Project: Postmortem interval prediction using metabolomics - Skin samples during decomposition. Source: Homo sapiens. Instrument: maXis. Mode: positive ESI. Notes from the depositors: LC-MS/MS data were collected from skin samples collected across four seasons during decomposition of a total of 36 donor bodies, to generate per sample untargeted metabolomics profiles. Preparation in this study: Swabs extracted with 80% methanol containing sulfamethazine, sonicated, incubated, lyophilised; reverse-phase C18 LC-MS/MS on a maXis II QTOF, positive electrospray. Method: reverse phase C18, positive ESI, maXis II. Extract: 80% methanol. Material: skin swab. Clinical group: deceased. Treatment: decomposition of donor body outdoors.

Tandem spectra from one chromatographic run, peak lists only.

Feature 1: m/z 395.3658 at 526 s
109.0703	90
123.0764	54
128.0924	58
133.0998	38
145.1059	48
157.0953	44
172.9932	35
174.1302	39
177.1599	32
191.1749	34
192.1841	36
195.1196	77
201.1737	29
205.1830	30
208.2125	32
215.1777	32
237.1648	40
243.2148	28
245.0319	22
267.1996	31
267.2600	32
276.2911	33
313.2868	40
337.0779	51
337.1148	100
338.1103	44
393.3162	54
393.3693	37

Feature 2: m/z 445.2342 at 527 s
137.1286	25
163.1114	18
171.1008	16
179.0725	11
184.1334	23
196.0926	14
217.1081	21
221.1289	14
231.1665	16
243.1288	11
253.1625	12
259.0456	15
269.1013	14
307.2540	13
309.1799	11
315.0980	29
333.2809	22
334.0833	11
372.2575	21
389.1252	18
393.2967	14
407.4304	19
425.3776	12
442.2811	13
443.2872	44
443.3216	37
443.3885	15
445.2293	100

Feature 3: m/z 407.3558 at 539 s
99.0283	29
107.0815	21
109.1046	30
121.1014	54
127.0549	27
155.1411	28
162.1214	32
163.1182	20
163.1370	26
165.0792	21
171.1222	20
185.1039	29
189.1624	29
191.1723	24
203.1710	93
217.1939	100
225.1463	25
225.1631	27
231.2157	32
249.1411	24
311.2627	31
323.2805	34
324.2895	25
333.3223	24
337.0974	28
364.3236	28
391.2773	21
407.3564	99

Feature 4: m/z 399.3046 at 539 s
109.0952	19
142.1192	11
314.8724	5
316.3474	3
390.3996	12
397.3620	11
399.3084	100

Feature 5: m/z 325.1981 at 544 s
95.0744	16
136.9594	4
137.0009	7
149.0461	10
209.1266	10
215.8897	7
251.9049	4
269.1435	11
290.2658	7
323.2048	9
323.2444	4
325.2023	100

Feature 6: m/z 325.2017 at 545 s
83.0517	4
176.8625	4
185.1286	7
211.9303	4
306.2576	6
325.2006	100

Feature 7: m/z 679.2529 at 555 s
181.0947	7
183.1105	4
199.1422	5
203.1496	5
211.1242	6
223.0728	4
237.1777	5
239.1794	4
241.1684	4
277.1306	4
283.2101	4
306.1175	4
337.0085	5
337.0501	5
337.1037	49
338.1068	15
341.1596	5
351.2945	4
365.1319	100
365.2209	4
366.1310	35
367.1098	4
367.1410	8
576.4481	5
675.4877	5
676.5231	4
677.4716	4
677.6058	4

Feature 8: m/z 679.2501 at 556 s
135.0980	3
159.1386	3
193.1175	2
238.1822	3
246.1967	3
283.2484	5
285.2832	3
336.2179	3
337.0225	3
337.0572	8
337.1001	30
337.1509	3
338.1055	15
339.1127	7
341.2712	3
351.2420	3
365.1324	100
366.0499	2
366.1338	14
367.1472	3
367.2767	3
375.2271	3
377.2455	3
394.3438	3
564.3394	3
645.4033	4
676.3848	3
677.5309	6

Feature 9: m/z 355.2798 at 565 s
149.1341	100
258.7679	19
280.1873	19
317.2124	51

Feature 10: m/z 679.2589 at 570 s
177.1577	3
233.0862	2
247.1891	2
263.1270	3
267.0708	2
274.1629	3
283.2023	3
283.2625	6
286.0863	2
289.1632	3
329.2305	2
337.0586	6
337.1013	53
338.1073	15
353.8578	2
365.0261	5
365.1392	100
366.1401	16
367.1372	5
378.0960	3
392.2722	3
445.3572	3
621.3839	2
661.5148	3
676.5228	2
677.4098	3
677.4601	7
677.5215	7

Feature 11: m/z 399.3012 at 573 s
91.0516	100
186.9924	82
337.0965	98
397.2861	19
397.3904	91

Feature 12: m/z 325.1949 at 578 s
211.0701	9
213.0298	18
226.8991	15
229.1675	16
243.8771	13
250.9341	5
261.2287	11
261.8885	11
323.1756	33
325.1953	100
